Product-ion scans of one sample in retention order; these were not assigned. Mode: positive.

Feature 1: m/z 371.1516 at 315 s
102.0881 38
109.0611 37
123.0035 46
135.0795 34
160.0153 35
161.0648 54
181.0579 37
195.0766 37
211.0668 33
223.0698 33
223.1094 34
237.0868 46
344.2242 33
368.3244 45
368.3751 141
368.4128 183
369.2863 76
371.1520 999

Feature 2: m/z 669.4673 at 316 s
115.0711 40
123.0015 31
137.0203 32
173.1216 70
237.0901 38
341.1477 27
369.1676 28
443.1987 49
543.1885 38
599.2488 69
625.4145 44
655.3179 82
666.5600 42
667.3743 28
667.4186 28
667.5194 36
667.5703 34
669.4694 999

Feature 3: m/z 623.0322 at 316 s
331.9420 89
351.9467 86
371.9549 39
393.9609 163
395.9552 50
413.9683 89
415.9661 92
455.9811 151
457.9793 41
475.9896 136
477.9814 299
478.9875 40
540.0028 765
541.0052 88
558.0143 268
559.0195 39
621.4165 48
623.0319 999

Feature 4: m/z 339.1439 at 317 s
95.0420 94
97.0206 70
103.0333 138
109.0613 99
111.0048 69
121.0615 187
123.0429 103
125.0600 95
135.0416 95
137.0258 87
142.9045 999
181.0546 104
209.0522 173
237.0889 91
256.2421 522
337.1820 100
337.2666 111
339.1427 242

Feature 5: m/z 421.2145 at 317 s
81.0232 44
95.0434 38
97.0595 38
109.0254 55
121.0637 45
123.0789 45
133.0643 43
147.0837 40
155.0379 50
167.9632 118
187.1230 51
193.0563 40
257.2084 46
339.1456 47
341.2533 999
342.2561 210
418.3939 71
419.2592 41

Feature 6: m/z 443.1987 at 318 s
91.0108 15
123.0030 30
123.0438 18
142.9046 179
155.0380 19
160.9162 26
173.0456 17
181.0573 16
189.0436 17
197.0499 20
251.1005 16
359.2249 15
363.2366 59
440.3774 46
441.2401 18
441.3490 21
441.3843 46
443.1986 999

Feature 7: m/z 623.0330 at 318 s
291.9230 41
331.9407 92
351.9463 61
353.9436 53
393.9613 169
395.9572 67
413.9709 110
415.9637 173
455.9791 154
457.9789 53
475.9850 156
477.9825 269
478.9820 43
540.0046 974
541.0031 102
558.0132 263
621.4186 62
623.0316 999

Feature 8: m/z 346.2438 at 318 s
111.0404 73
148.9974 54
197.0531 54
346.2426 999

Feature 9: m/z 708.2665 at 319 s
317.0244 29
333.0511 38
433.1118 43
611.1752 24
651.2057 91
652.2048 31
653.2090 55
667.2389 999
668.2422 365
669.2345 537
670.2362 154
671.2224 66
685.2499 89
686.2551 40
687.2502 47
692.2300 22
708.2656 118

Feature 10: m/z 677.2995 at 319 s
183.0343 10
329.1453 15
371.1559 14
385.1711 11
409.1666 136
410.1741 28
439.1929 12
471.1254 26
495.2613 24
551.3181 27
607.3894 20
615.4537 12
621.2311 78
622.2476 20
623.2411 10
675.4805 27
675.5775 11
677.2994 999

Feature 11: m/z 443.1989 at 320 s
83.0376 24
95.0428 19
109.0603 29
123.0015 19
123.0410 28
129.0346 18
139.0433 18
142.9035 179
165.0246 20
197.0497 20
217.1764 20
237.0931 22
363.2371 64
440.3833 61
441.2509 24
441.3500 18
441.3879 31
443.1994 999

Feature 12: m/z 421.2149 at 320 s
81.0228 92
95.0427 48
109.0607 62
123.0032 68
124.0496 48
127.0394 55
155.0359 50
167.9640 107
201.1350 54
237.0859 83
257.2034 71
341.2539 999
342.2572 241
363.1631 63
418.3420 144
418.3939 147
419.2270 54
419.2635 60

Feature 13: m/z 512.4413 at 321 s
90.0481 317
91.0105 321
95.0431 284
107.0437 334
121.0642 476
131.0479 349
135.0816 274
147.0815 282
181.0544 303
209.0528 371
282.2603 416
310.2585 530
429.3126 999
430.3122 310
442.3942 306
509.2611 351
509.4000 394
510.2560 353

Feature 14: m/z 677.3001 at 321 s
123.0055 22
137.0196 13
181.0535 21
251.1027 19
339.1437 18
341.2506 17
409.1650 109
410.1672 34
471.1272 36
495.2617 42
551.3225 32
607.3958 22
621.2325 80
622.2347 25
663.4539 14
675.4634 30
675.5000 29
677.2985 999

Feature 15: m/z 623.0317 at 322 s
125.9556 51
269.9192 48
289.9268 102
290.9100 64
331.9435 116
351.9478 65
393.9613 212
413.9664 86
415.9629 103
455.9825 193
457.9726 77
475.9850 242
477.9834 322
540.0031 926
541.0046 85
558.0142 395
621.4127 53
623.0336 999

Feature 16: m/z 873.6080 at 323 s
117.0514 45
159.1051 35
175.1049 52
186.0953 80
233.1499 40
291.1976 33
313.1841 44
389.2395 46
447.2861 59
505.3239 50
563.3710 72
621.4187 46
679.4547 36
737.5010 66
795.5531 55
853.5823 35
871.6646 35
873.6068 999

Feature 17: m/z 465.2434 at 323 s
121.0616 25
123.0046 37
135.0794 26
181.0527 25
223.0699 20
237.0871 41
277.1227 21
385.2828 999
386.2862 290
462.3768 31
463.2116 21
463.2572 32
463.3883 110

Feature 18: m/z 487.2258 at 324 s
123.0031 26
142.9040 105
179.0367 27
183.0302 21
197.0518 21
209.0528 46
251.1023 19
255.1024 18
283.0977 25
367.2764 59
407.2657 34
449.1614 18
484.3670 31
484.3995 22
485.2231 18
485.2624 22
485.3735 133
487.2261 999

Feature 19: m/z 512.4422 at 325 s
90.0476 68
95.0420 97
123.0043 61
137.0211 72
149.0997 63
159.0859 72
237.0901 95
309.1543 68
311.1292 71
429.3129 999
430.3145 525
431.3154 102
471.3568 73
473.3740 65
509.2526 70
509.4162 136
510.4141 83
512.4379 288

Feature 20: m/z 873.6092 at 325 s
99.0369 37
117.0505 46
175.1030 102
186.0957 81
233.1485 38
244.1510 57
389.2415 53
399.1926 41
447.2837 52
505.3329 77
563.3803 67
621.4188 80
679.4636 49
795.5555 62
853.5912 49
870.5040 44
871.6505 39
873.6105 999

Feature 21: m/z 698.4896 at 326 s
113.0212 27
115.0714 23
117.0514 26
123.0038 21
173.1233 78
195.0686 20
231.1681 31
237.0881 29
339.1291 22
351.1687 27
362.3278 158
363.3315 40
371.1497 25
383.1512 21
385.1738 27
504.6596 25
529.3272 52
698.4899 999

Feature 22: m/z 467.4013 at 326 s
123.0027 12
124.0490 9
177.0575 8
179.0400 14
195.0760 7
214.2254 10
221.0900 7
237.0869 22
298.3320 9
307.1336 7
385.1696 43
385.2826 120
386.2848 46
464.3027 7
464.4154 10
465.2252 28
465.3941 14
467.4009 999

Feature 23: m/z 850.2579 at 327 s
167.0259 105
223.0403 172
225.0215 79
284.9919 195
299.0449 382
300.0451 119
355.0586 999
356.0585 346
357.0562 189
359.0161 360
360.0160 153
361.0169 80
371.0902 353
372.0891 90
373.0766 123
429.0816 236
430.0818 89
445.1126 102

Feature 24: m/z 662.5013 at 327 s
136.0266 999
137.0291 106
439.1927 33
495.2623 103
496.2680 39
525.2805 51
551.3251 72
607.3919 43
662.5047 185

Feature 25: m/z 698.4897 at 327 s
80.9862 15
117.0507 16
123.0034 23
173.1244 67
197.0505 28
251.1048 19
311.1332 15
323.1331 18
362.3289 159
363.3347 28
379.1584 18
385.1677 16
441.2009 18
487.3211 18
529.3269 42
530.3283 23
605.4197 21
698.4910 999

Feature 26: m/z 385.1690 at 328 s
98.9426 93
105.0326 42
123.0045 181
123.0422 98
163.0788 47
175.0839 44
181.0565 59
183.0356 50
237.0832 65
253.0839 65
255.0996 83
343.1176 57
382.3963 199
383.1910 66
383.2300 54
383.2643 50
383.3952 120
385.1691 999

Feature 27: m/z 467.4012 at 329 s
121.0259 21
123.0050 41
123.0778 28
177.0636 24
193.0583 38
223.0658 36
237.0840 34
277.1176 25
293.1649 32
385.1693 323
385.2816 167
386.1750 61
387.1660 25
403.1776 23
464.4024 42
465.2195 44
465.4090 27
467.4016 999

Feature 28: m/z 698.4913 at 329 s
115.0742 67
117.0532 41
123.0049 39
173.1228 69
195.0726 36
237.0863 42
267.1067 30
293.1145 28
325.1476 36
362.3299 223
363.3287 51
371.1557 29
385.1706 59
529.3312 72
605.4246 145
695.4941 42
696.4329 28
698.4906 999

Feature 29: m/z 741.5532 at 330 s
118.0140 92
123.0048 220
209.0538 136
237.0867 93
255.0969 146
267.1050 110
295.1332 88
309.1517 134
385.1677 134
439.2269 99
495.2621 109
607.3928 116
649.4514 279
699.2859 95
738.5205 92
739.5262 100
739.6036 96
741.5515 999

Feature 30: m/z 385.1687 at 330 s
116.0672 33
123.0047 26
137.0207 32
181.0557 29
183.0333 28
186.1612 28
197.0522 29
200.2113 83
201.2166 25
214.1929 271
215.1931 41
223.0731 27
237.0886 40
255.1021 31
343.1144 30
382.3938 999
383.3985 429
385.1693 659

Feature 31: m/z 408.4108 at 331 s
102.0497 27
137.0267 21
165.0590 21
179.0402 68
233.0887 27
256.2432 24
284.2803 25
295.1404 31
319.1783 29
326.3278 999
327.3313 168
328.3395 57
336.2191 20
349.1496 34
371.1530 21
406.3352 68
408.4104 305

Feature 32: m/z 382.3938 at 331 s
85.0558 14
102.0500 18
123.0059 28
137.0244 20
159.0846 14
164.0479 13
186.1568 42
195.0703 15
200.2098 63
201.2179 16
209.0563 15
214.1911 153
215.1966 21
237.0857 29
255.1007 14
256.2406 20
380.3221 18
382.3940 999

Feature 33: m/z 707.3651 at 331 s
137.0213 13
195.0696 12
209.0522 12
237.0883 15
255.0995 14
345.1408 21
369.1804 12
385.1679 28
397.1773 14
495.2739 15
551.3238 24
587.4120 36
588.4116 17
607.4340 12
667.2434 15
705.4063 31
705.4535 21
707.3641 999

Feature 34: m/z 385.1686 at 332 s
116.0673 42
123.0038 36
123.0389 36
137.0240 62
139.0378 39
183.0352 63
186.1576 68
200.2130 55
214.1906 156
215.1981 66
223.0690 37
237.0856 41
255.0976 53
382.3926 439
383.1915 40
383.2646 56
383.3972 240
385.1695 999

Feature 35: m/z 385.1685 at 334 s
88.0694 30
98.9428 44
105.0278 43
109.0249 36
109.0620 29
114.0867 29
123.0045 37
137.0219 61
137.0615 28
164.0516 42
195.0789 30
197.0497 43
255.0971 50
279.1023 35
382.3911 49
383.2425 28
383.3999 43
385.1671 999

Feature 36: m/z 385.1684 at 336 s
98.9419 63
121.0218 36
123.0035 80
124.0502 51
124.9838 36
137.0199 47
142.9046 116
159.0799 43
179.0344 44
195.0710 46
209.0523 70
237.0891 59
255.1017 110
265.1313 36
382.3922 49
383.1724 202
383.4000 36
385.1696 999

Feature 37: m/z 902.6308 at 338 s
99.0375 43
117.0508 59
137.0223 42
157.0882 79
159.1059 39
175.1032 67
186.0970 81
233.1493 62
383.1577 40
447.2690 40
448.2920 69
505.3342 58
563.3749 61
621.4152 97
679.4529 46
737.4987 50
853.5907 59
902.6309 999

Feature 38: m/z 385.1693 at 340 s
98.9428 92
123.0792 66
137.0214 76
142.9044 479
181.0519 87
183.0348 79
209.0523 57
237.0856 173
251.0988 70
253.0867 60
255.0986 162
256.1053 66
265.1363 111
343.1195 67
382.3911 126
383.1720 593
383.3947 70
385.1707 999

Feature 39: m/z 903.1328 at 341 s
157.0905 77
175.1018 103
186.1000 50
235.1055 52
403.1827 63
447.2957 58
448.2956 57
505.3218 50
563.3795 116
603.4206 62
621.4001 60
622.4176 66
679.4567 65
899.6410 52
901.4556 58
901.5178 80
901.5935 52
903.1356 999

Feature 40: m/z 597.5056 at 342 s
122.0577 179
123.0016 18
124.0492 737
125.0510 72
137.0226 20
137.0598 17
165.0599 32
179.0387 26
221.0925 25
293.1194 24
363.1564 45
381.1798 19
429.3075 21
594.4761 20
595.3095 24
595.3839 57
595.4825 27
597.5052 999

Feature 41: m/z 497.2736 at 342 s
124.0479 32
179.0393 32
179.0740 42
193.0548 46
209.0583 39
223.0675 39
237.0874 72
281.1186 34
295.1350 49
307.1349 31
311.1283 30
441.2089 361
442.2207 67
495.2559 40
495.3549 48
495.4359 62
495.5686 36
497.2746 999

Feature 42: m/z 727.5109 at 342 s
115.0730 43
123.0103 24
173.1233 83
177.0625 22
195.0732 28
367.1575 23
369.1798 22
385.1695 28
427.2172 21
664.4523 25
665.4647 42
685.4365 999
686.4401 437
687.4420 105
725.4505 21
725.5958 33
727.5112 653

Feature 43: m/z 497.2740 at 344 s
95.0441 26
123.0050 41
137.0228 37
139.0401 29
181.0534 25
193.0582 45
237.0881 49
277.1248 29
293.1194 25
295.1319 22
385.1452 41
437.2213 22
441.2081 345
442.2122 92
495.2592 22
495.3648 25
495.4369 56
497.2741 999

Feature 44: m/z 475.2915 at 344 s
151.0665 23
174.9840 31
251.0259 871
252.0316 108
269.0386 22
307.0933 999
308.0967 201
309.0985 22
325.1007 39
348.1219 30
363.1601 622
364.1633 186
419.2252 36
420.2306 21
473.3396 54
473.3727 61

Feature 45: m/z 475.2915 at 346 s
89.0164 37
123.0035 39
147.0823 21
151.0641 24
251.0265 999
252.0293 128
269.0335 23
307.0934 894
308.0981 174
363.1600 643
364.1643 191
365.1666 27
419.2256 57
473.3365 31
473.3791 70

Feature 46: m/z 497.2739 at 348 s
123.0032 102
183.0346 41
193.0559 46
209.0519 54
209.0872 41
235.1114 59
237.0893 111
255.0992 80
295.1345 59
311.1350 43
349.1527 53
441.2092 254
442.2171 71
494.4595 47
494.5637 49
495.2531 89
495.4335 62
497.2751 999

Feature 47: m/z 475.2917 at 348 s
95.0441 28
109.0616 47
123.0791 35
147.0816 32
251.0265 999
252.0280 121
265.1255 23
307.0941 811
308.0988 120
325.1089 26
363.1602 654
364.1622 133
381.1666 35
417.2878 25
419.2224 60
473.3396 102
473.3788 131
475.2984 28

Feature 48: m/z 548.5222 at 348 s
83.0402 46
89.0152 246
99.0018 66
107.0300 56
133.0503 490
151.0648 64
177.0828 95
195.0956 999
196.0998 62
197.0508 71
223.0689 48
251.1035 47
283.1061 47
307.0936 54
323.1252 56
363.1598 74
545.3961 77
546.4097 68

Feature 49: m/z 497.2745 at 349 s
123.0051 67
123.0413 48
169.0159 45
191.0370 50
197.0526 46
209.0546 45
237.0849 68
251.1081 41
253.0824 47
269.1182 38
293.1179 46
323.1236 38
441.2098 284
442.2130 66
495.2658 92
495.3579 45
495.4264 43
497.2750 999

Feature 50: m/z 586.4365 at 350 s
123.0049 85
137.0222 81
193.0615 60
195.0737 69
283.0983 64
306.1090 60
309.1234 64
362.1682 66
418.2419 320
419.2505 80
474.3071 999
475.3099 264
476.3112 54
530.3732 382
531.3727 144
583.4902 369
584.4908 213
586.4404 175

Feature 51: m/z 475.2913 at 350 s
135.0836 48
137.0981 51
179.0770 57
237.0844 55
251.0258 823
252.0340 63
292.0563 49
307.0938 999
308.0956 198
325.1115 71
363.1604 849
364.1664 163
381.1750 54
419.2274 65
473.3017 70
473.3407 207
473.3678 146
473.4133 47

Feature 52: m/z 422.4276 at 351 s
88.0312 29
284.2776 22
340.3443 999
341.3480 245
342.3503 33
422.4273 346

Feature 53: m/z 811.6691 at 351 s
137.0207 10
209.0538 8
237.0877 9
255.0963 9
255.2167 11
256.2142 16
293.1203 8
307.1399 8
335.1271 10
335.2009 7
370.1409 7
427.1964 11
441.2031 8
519.2545 11
809.4420 54
809.5528 7
809.6190 16
811.6691 999

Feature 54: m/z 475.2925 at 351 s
123.0049 87
135.0798 56
173.0494 53
193.0570 61
197.0512 78
219.1112 51
251.0251 656
252.0285 117
307.0940 999
308.0952 208
325.0999 58
363.1618 741
364.1671 176
472.4461 52
473.2930 60
473.3390 257
473.3810 206
475.2953 50

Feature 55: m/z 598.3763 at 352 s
122.0585 217
123.0034 59
123.0555 46
124.0494 999
125.0534 97
137.0209 38
197.0534 68
209.0541 36
223.0726 61
251.1091 38
311.1303 39
351.1661 44
363.1616 60
427.2120 52
475.3692 151
476.3727 41
595.4946 39
596.3810 47

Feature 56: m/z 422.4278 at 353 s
88.0329 23
102.0503 21
116.0688 25
179.0369 23
340.3440 999
341.3469 195
342.3484 32
385.1690 22
420.3495 59
422.4286 247

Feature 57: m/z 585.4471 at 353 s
122.0585 17
123.0043 14
123.0433 18
181.0562 16
193.0595 14
195.0742 17
209.0533 16
237.0886 16
255.0947 18
267.1028 17
295.1325 17
311.1369 19
333.1531 31
474.3031 15
558.0173 18
583.3215 15
583.4887 134
585.4479 999

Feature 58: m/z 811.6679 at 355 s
137.0219 16
150.0997 19
193.0572 17
223.0689 20
253.0877 26
255.0999 21
255.2149 73
271.0999 20
283.0963 33
295.1345 19
311.1302 21
367.1659 18
385.1706 21
682.5335 20
809.4533 64
809.5807 31
809.6576 17
811.6677 999

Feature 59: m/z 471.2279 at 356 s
123.0029 41
124.0491 25
142.9046 187
181.0557 34
193.0544 31
197.0536 31
223.0701 23
251.0267 60
307.0932 38
363.1605 45
385.1667 28
391.2680 38
468.4359 29
468.5325 35
469.3094 114
469.3769 26
469.4439 24
471.2306 999

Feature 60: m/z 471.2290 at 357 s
89.0152 22
123.0054 38
142.9051 191
197.0531 22
205.0976 24
209.0513 52
223.0689 31
251.0283 50
307.0944 43
363.1619 24
385.1671 42
391.2674 28
468.3603 31
468.4196 31
468.5332 24
469.3068 121
469.3745 33
471.2297 999

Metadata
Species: Pseudo-nitzschia multistriata
MS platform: impact HD
Material: culture supernatant (exometabolome)
Extract: methanol; C18 solid phase extraction
Data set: Pseudo-nitzschia multistriata
